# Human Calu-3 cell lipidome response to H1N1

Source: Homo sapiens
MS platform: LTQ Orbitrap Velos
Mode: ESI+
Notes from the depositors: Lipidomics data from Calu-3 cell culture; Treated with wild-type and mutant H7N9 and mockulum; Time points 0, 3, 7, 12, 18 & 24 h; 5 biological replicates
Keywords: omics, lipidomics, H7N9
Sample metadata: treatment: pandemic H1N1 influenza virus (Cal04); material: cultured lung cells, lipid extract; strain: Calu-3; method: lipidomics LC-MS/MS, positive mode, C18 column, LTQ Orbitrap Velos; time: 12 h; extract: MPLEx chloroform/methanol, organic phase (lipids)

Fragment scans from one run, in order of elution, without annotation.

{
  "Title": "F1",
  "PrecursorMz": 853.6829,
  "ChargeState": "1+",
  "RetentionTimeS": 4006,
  "mz": [184.0729, 185.0501, 504.5245, 571.4863, 712.7408, 755.4735, 793.7332, 794.7994, 810.8278, 836.3467],
  "y": [94, 17, 11, 13, 43, 12, 19, 100, 43, 10]
}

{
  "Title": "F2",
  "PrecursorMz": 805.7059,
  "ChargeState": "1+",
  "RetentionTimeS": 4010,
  "mz": [146.9819, 184.0731, 185.0769, 186.0776, 187.0816, 682.6536],
  "y": [7, 100, 32, 30, 8, 4]
}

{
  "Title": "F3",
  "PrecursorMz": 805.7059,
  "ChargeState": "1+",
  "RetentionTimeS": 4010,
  "mz": [183.9729, 185.0476, 623.5569, 634.7635, 665.6910, 682.5804, 747.5931, 748.6042, 763.6350, 788.7422],
  "y": [48, 35, 40, 36, 22, 23, 100, 41, 29, 62]
}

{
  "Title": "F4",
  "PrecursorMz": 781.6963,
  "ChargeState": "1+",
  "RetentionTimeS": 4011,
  "mz": [392.4603, 457.3596, 635.7271, 637.5211, 657.6212, 683.7388, 721.7350, 722.6204, 723.6469, 763.8658],
  "y": [28, 31, 30, 31, 60, 32, 29, 92, 100, 79]
}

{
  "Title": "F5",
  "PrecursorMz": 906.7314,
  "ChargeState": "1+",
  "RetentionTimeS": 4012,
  "mz": [632.7617, 639.2343, 723.6075, 765.7180, 783.2861, 846.8556, 847.7382, 848.5972, 863.5786, 888.9475],
  "y": [26, 20, 100, 33, 33, 18, 40, 20, 27, 48]
}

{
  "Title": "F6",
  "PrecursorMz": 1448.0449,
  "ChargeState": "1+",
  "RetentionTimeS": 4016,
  "mz": [573.6184, 575.7375, 601.6021, 847.5387, 849.3989, 873.7019, 875.5837, 882.3590, 899.7013, 1430.3248],
  "y": [36, 40, 39, 100, 52, 78, 64, 36, 31, 71]
}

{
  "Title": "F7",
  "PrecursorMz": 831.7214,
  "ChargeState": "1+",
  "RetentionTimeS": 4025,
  "mz": [184.0824, 185.0625, 575.6154, 647.7275, 649.6533, 690.8130, 691.8031, 773.8090, 814.8549, 815.8234],
  "y": [87, 15, 8, 16, 10, 9, 100, 13, 23, 10]
}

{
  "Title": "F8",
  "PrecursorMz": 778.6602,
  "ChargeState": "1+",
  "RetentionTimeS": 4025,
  "mz": [184.0733, 185.0770, 186.0777, 654.6148],
  "y": [100, 24, 10, 5]
}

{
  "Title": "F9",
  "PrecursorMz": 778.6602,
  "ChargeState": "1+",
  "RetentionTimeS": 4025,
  "mz": [183.9832, 185.0537, 186.0247, 392.2764, 654.6599, 655.5134, 680.7567, 743.7562, 760.6870, 761.7273],
  "y": [100, 35, 18, 19, 83, 10, 16, 32, 33, 12]
}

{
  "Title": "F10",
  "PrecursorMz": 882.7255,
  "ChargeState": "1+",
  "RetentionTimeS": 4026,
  "mz": [184.0479, 600.3679, 601.7579, 625.6387, 699.3372, 797.6705, 823.6450, 824.7030, 839.6818, 864.9414],
  "y": [46, 36, 23, 28, 37, 20, 66, 28, 38, 100]
}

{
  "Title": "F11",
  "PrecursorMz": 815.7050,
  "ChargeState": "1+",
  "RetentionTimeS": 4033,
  "mz": [184.0219, 185.0286, 392.3499, 393.3638, 467.5577, 468.4848, 476.4330, 477.4854, 797.7469],
  "y": [100, 4, 10, 6, 5, 5, 12, 12, 25]
}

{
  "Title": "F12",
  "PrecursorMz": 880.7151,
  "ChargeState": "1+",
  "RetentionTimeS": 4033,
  "mz": [184.0125, 614.5391, 697.8125, 739.7709, 821.7469, 837.7231],
  "y": [100, 5, 9, 14, 20, 26]
}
